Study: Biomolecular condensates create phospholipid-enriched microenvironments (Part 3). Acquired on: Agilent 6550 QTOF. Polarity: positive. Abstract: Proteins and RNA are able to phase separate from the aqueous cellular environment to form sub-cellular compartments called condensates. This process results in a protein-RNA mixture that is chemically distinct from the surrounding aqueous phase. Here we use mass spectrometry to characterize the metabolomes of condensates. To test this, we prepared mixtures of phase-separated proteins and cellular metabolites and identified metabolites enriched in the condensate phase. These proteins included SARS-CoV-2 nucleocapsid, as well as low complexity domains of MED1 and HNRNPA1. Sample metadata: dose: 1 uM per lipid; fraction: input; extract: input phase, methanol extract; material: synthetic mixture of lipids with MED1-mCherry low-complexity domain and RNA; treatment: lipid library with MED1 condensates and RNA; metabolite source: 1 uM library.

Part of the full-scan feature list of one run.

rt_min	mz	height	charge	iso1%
8.54	173.056	1.7e4	-	-
8.54	285.241	1.3e4	-	-
8.54	313.199	1.0e4	-	-
8.54	261.241	9.7e3	-	-
8.54	176.103	7.7e3	-	-
8.54	344.226	7.0e3	-	-
8.54	207.067	6.7e3	-	-
8.56	208.153	3.7e4	-	-
8.56	208.170	3.2e4	-	-
8.56	347.017	2.4e4	-	-
8.56	315.258	1.7e4	-	-
8.56	199.169	1.7e4	-	-
8.56	227.163	1.4e4	-	-
8.56	199.001	1.4e4	-	-
8.56	196.170	1.4e4	-	-
8.56	155.974	1.2e4	-	-
8.56	327.289	1.0e4	-	-
8.56	123.082	8.7e3	-	-
8.56	253.178	8.7e3	-	-
8.56	228.232	8.5e3	-	-
8.56	269.175	8.5e3	-	-
8.56	250.181	7.7e3	-	-
8.56	255.159	6.5e3	-	-
8.56	197.001	5.6e3	-	-
8.56	264.239	5.2e3	-	-
8.58	302.198	3.4e4	-	-
8.58	220.145	3.3e4	-	-
8.58	279.160	2.3e4	1	26
8.58	674.463	1.9e4	-	-
8.58	249.221	1.8e4	-	-
8.58	259.197	1.1e4	-	-
8.58	289.249	1.0e4	-	-
8.58	284.295	8.8e3	-	-
8.58	243.164	8.3e3	-	-
8.58	181.122	8.2e3	-	-
8.58	196.134	7.7e3	-	-
8.58	256.263	7.6e3	-	-
8.58	163.076	7.4e3	-	-
8.58	253.215	6.8e3	-	-
8.58	275.256	6.2e3	-	-
